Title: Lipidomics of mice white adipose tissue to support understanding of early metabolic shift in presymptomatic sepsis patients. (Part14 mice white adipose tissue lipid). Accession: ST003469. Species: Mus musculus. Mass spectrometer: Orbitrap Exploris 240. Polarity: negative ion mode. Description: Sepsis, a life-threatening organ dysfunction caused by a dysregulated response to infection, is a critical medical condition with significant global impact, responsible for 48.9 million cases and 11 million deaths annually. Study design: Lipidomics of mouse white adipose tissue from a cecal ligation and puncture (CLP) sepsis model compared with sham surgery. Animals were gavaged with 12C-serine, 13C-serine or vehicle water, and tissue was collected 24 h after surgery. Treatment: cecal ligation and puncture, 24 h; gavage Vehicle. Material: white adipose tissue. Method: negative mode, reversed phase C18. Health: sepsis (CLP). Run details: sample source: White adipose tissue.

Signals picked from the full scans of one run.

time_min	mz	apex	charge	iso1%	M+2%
13.56	778.385	1.3e5	-	-	-
13.58	1108.116	3.5e5	1	87	-
13.58	949.162	2.2e5	1	90	-
13.58	1158.172	1.5e5	-	-	-
13.59	782.630	8.2e5	1	51	13
13.59	1138.204	4.8e5	1	100	91
13.59	772.601	3.3e5	-	-	-
13.59	926.504	2.8e5	-	-	-
13.59	786.519	2.6e5	1	46	-
13.59	813.536	1.5e5	-	-	-
13.60	893.155	8.8e5	1	77	72
13.60	758.571	5.6e5	1	41	-
13.60	864.534	5.4e5	1	47	-
13.60	858.517	3.8e5	-	-	-
13.60	972.189	3.3e5	-	-	-
13.60	1221.183	2.3e5	1	93	-
13.60	921.149	1.8e5	1	83	-
13.61	1313.158	3.5e5	1	85	-
13.61	804.590	3.3e5	-	-	-
13.61	1071.167	3.1e5	1	73	88
13.62	993.649	9.2e5	1	46	-
13.62	388.097	7.5e5	-	-	-
13.62	987.633	5.2e5	1	62	-
13.62	874.666	5.0e5	1	48	-
13.62	915.629	3.9e5	-	-	-
13.62	1055.620	2.8e5	1	60	-
13.62	1061.637	2.2e5	-	-	-
13.62	1312.159	2.0e5	-	-	-
13.62	909.637	2.0e5	-	-	-
13.62	227.495	1.8e5	-	-	-
13.64	1199.286	7.7e5	-	-	-
13.64	847.644	6.8e5	-	-	-
13.64	878.214	4.7e5	-	-	-
13.64	1174.462	4.3e5	-	-	-
13.64	203.074	3.9e5	-	-	-
13.64	877.214	3.7e5	-	-	-
13.64	389.094	3.6e5	-	-	-
13.64	846.562	3.5e5	-	-	-
13.64	1002.598	3.3e5	1	71	-
13.64	1286.280	2.9e5	-	-	-
